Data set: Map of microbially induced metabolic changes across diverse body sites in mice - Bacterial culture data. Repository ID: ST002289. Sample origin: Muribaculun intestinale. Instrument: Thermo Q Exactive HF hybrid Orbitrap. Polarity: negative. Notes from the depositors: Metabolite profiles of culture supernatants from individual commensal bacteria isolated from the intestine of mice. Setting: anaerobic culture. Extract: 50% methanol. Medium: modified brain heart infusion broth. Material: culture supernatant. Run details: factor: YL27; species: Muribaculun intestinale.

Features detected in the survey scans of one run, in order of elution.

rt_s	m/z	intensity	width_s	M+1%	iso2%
344	332.124	8.6e4	4	14	-
344	227.076	2.9e4	12	-	-
344	207.912	1.5e4	29	-	-
344	374.990	1.4e4	14	-	-
344	87.026	1.4e4	9	-	-
345	87.024	6.9e4	3	-	-
345	171.986	3.8e4	34	-	-
345	87.004	1.2e4	12	-	-
345	86.993	9.4e4	6	-	-
345	440.101	3.8e4	26	-	-
345	162.067	2.8e4	40	-	-
345	302.925	1.4e4	28	-	-
346	112.051	2.9e4	4	-	-
346	204.050	1.9e4	6	-	-
347	87.026	1.4e4	12	-	-
347	87.023	7.3e4	9	-	-
347	279.064	2.6e4	7	-	-
347	157.025	2.2e4	6	-	-
348	266.087	1.2e5	12	10	-
348	328.223	1.1e5	6	15	-
348	409.217	9.7e4	4	24	-
348	450.244	8.9e4	3	22	-
348	256.058	8.1e4	7	11	32
348	265.131	5.1e4	4	-	-
348	427.218	4.2e4	5	14	-
348	411.233	4.1e4	3	-	-
348	311.139	3.5e4	3	-	-
348	220.082	3.4e4	7	-	-
348	347.993	3.1e4	8	-	-
348	261.108	3.1e4	6	-	-
348	283.077	3.0e4	7	-	-
348	287.113	2.7e4	4	-	-
348	362.134	2.4e4	3	-	-
348	331.079	2.3e4	4	-	-
348	336.153	2.2e4	4	-	-
348	515.236	2.1e4	3	-	-
348	514.260	2.0e4	5	-	-
348	373.090	2.0e4	5	-	-
348	355.126	1.9e4	3	-	-
348	313.116	1.9e4	4	-	-
348	481.299	1.7e4	3	-	-
348	185.165	1.4e4	3	-	-
348	365.129	1.4e4	5	-	-
348	337.150	1.3e4	3	-	-
349	459.317	9.4e4	3	25	-
349	249.134	7.9e4	4	14	9
349	317.170	5.4e4	4	14	-
349	86.994	4.9e4	3	-	-
349	230.152	3.1e4	4	-	-
349	329.079	2.9e4	4	-	-
349	407.139	2.1e4	4	-	-
349	144.066	1.5e4	96	-	-
349	267.128	1.5e4	5	-	-
349	344.057	1.2e4	8	-	-
349	378.163	1.2e4	6	-	-
349	261.126	7.1e4	8	13	-
349	369.176	3.9e4	4	14	-
349	273.108	2.0e4	5	-	-
349	270.145	1.7e4	6	-	-
349	468.244	1.3e4	6	-	-
349	269.149	1.2e4	5	-	-
350	425.239	6.8e4	4	23	-
350	438.111	4.1e4	6	15	-
350	359.084	3.4e4	3	-	-
350	401.095	2.4e4	4	-	-
350	375.139	1.7e4	7	-	-
350	158.045	1.6e4	7	-	-
350	260.040	1.3e4	6	-	-
351	217.082	4.7e4	6	-	-
351	328.186	2.9e4	5	20	-
351	376.150	2.7e4	4	-	-
351	185.949	1.2e4	8	-	-
351	136.862	7.8e4	35	-	-
351	392.142	1.5e4	6	-	-
351	480.158	1.4e4	5	-	-
352	270.108	1.2e5	5	10	-
352	266.088	6.8e4	4	-	-
352	189.051	3.3e4	5	-	-
352	227.078	2.4e4	5	-	-
352	146.045	2.0e4	6	-	-
352	316.096	1.8e4	4	-	-
352	404.144	1.6e4	4	-	-
352	165.891	1.2e4	16	-	-
352	354.104	1.1e4	3	-	-
353	87.024	6.3e4	8	-	-
353	438.147	2.4e4	5	-	-
353	376.222	2.0e4	4	-	-
353	396.137	1.9e4	5	-	-
353	187.072	1.8e4	6	-	-
353	364.126	1.6e4	4	-	-
353	350.132	1.4e4	5	-	-
354	316.165	2.2e4	4	-	-
354	360.122	1.6e4	4	-	-
354	192.928	1.1e5	5	-	-
354	257.113	1.0e5	6	10	-
354	374.207	8.0e4	25	21	-
354	300.925	4.9e4	23	-	-
354	329.109	3.1e4	4	-	-
354	214.877	2.7e4	9	-	-
354	235.887	2.7e4	9	-	-
354	189.931	2.6e4	29	-	-
354	403.160	1.5e4	4	-	-
354	170.870	1.5e4	15	-	-
354	245.915	1.4e4	12	-	-
354	227.959	1.3e4	32	-	-
355	229.118	4.0e4	6	-	-
355	212.880	3.7e4	9	-	-
355	186.933	2.7e4	34	-	-
355	264.919	2.6e4	9	-	-
355	230.942	1.6e4	25	-	-
355	145.941	1.5e4	25	-	-
355	287.926	1.2e4	9	-	-
355	224.906	1.2e4	14	-	-
356	356.145	6.5e4	4	-	-
356	222.909	3.4e4	30	-	-
356	94.995	1.3e4	4	-	-
356	126.880	1.3e4	15	-	-
357	634.268	1.8e4	3	-	-
357	178.920	1.3e4	15	-	-
357	538.359	1.2e4	4	-	-
357	144.959	4.1e4	34	-	-
357	439.218	1.7e4	5	-	-
357	368.912	1.6e4	24	-	-
357	439.291	1.2e4	10	-	-
358	337.150	9.5e4	5	15	-
358	295.140	7.4e4	5	14	-
358	471.259	7.0e4	5	28	-
358	334.151	3.0e4	6	15	-
358	215.066	2.5e4	6	-	-
358	285.111	1.6e4	5	-	-
358	342.129	1.3e4	4	-	-
358	269.130	1.2e4	4	-	-
359	98.972	2.6e4	37	-	-
359	482.260	1.2e4	4	-	-
360	516.181	3.7e4	5	20	-
360	185.949	1.8e4	16	-	-
360	243.097	1.5e4	7	-	-
360	192.928	9.8e4	19	-	-
360	242.077	9.2e4	6	9	-
360	129.019	6.2e4	5	-	-
360	288.082	6.1e4	5	11	-
360	228.062	5.3e4	4	-	-
360	173.008	4.8e4	4	-	-
360	314.134	4.2e4	4	15	-
360	463.179	3.2e4	4	16	-
360	430.028	2.7e4	19	-	-
360	136.909	2.6e4	22	-	-
360	669.396	2.0e4	6	41	-
360	85.029	1.9e4	5	-	-
360	362.134	1.5e4	4	-	-
360	338.857	1.2e4	15	-	-
360	550.359	1.2e4	24	-	-
360	194.990	1.1e4	5	-	-
361	327.129	9.0e4	4	10	-
361	180.899	5.9e4	20	-	-
362	465.158	1.6e4	4	-	-
362	104.035	1.7e4	6	-	-
362	186.113	1.5e4	10	-	-
363	147.938	2.0e4	22	-	-
363	404.144	1.2e4	4	-	-
364	144.943	6.0e4	25	-	-
364	136.861	3.0e4	34	-	-
364	182.896	1.7e4	21	-	-
364	138.859	1.4e4	32	-	-
364	100.953	1.2e4	23	-	-
365	314.207	6.4e4	5	15	-
365	355.161	4.2e4	5	17	-
365	360.195	2.8e4	6	19	-
365	553.122	2.8e4	5	-	-
365	491.153	5.7e4	4	21	-
365	256.081	3.2e4	13	12	-
365	543.166	2.4e4	4	26	-
365	454.194	1.6e4	4	-	-
365	559.140	1.4e4	5	-	-
366	340.222	8.1e4	15	20	-
366	235.925	5.3e4	33	-	-
366	191.931	4.3e4	32	-	-
366	336.857	3.2e4	18	-	-
366	311.100	3.0e4	4	-	-
366	327.063	2.0e4	4	-	-
366	337.137	2.0e4	4	-	-
366	240.910	1.6e4	18	-	-
366	468.244	1.6e4	4	-	-
367	295.126	1.0e5	4	13	-
367	369.176	4.3e4	4	15	-
367	378.126	2.6e4	5	-	-
367	299.097	1.9e4	7	-	-
367	112.963	1.8e4	16	-	-
367	396.212	1.3e4	4	-	-
367	394.100	1.3e4	4	-	-
367	399.187	1.1e4	5	-	-
368	188.932	9.3e4	25	-	-
368	414.064	2.7e4	15	-	-
368	98.906	1.4e4	20	-	-
368	362.134	1.3e4	4	-	-
368	253.082	1.2e4	16	-	-
368	170.969	5.0e4	16	-	-
368	388.117	3.1e4	5	-	-
368	302.150	2.7e4	4	-	-
369	503.285	8.9e4	6	26	-
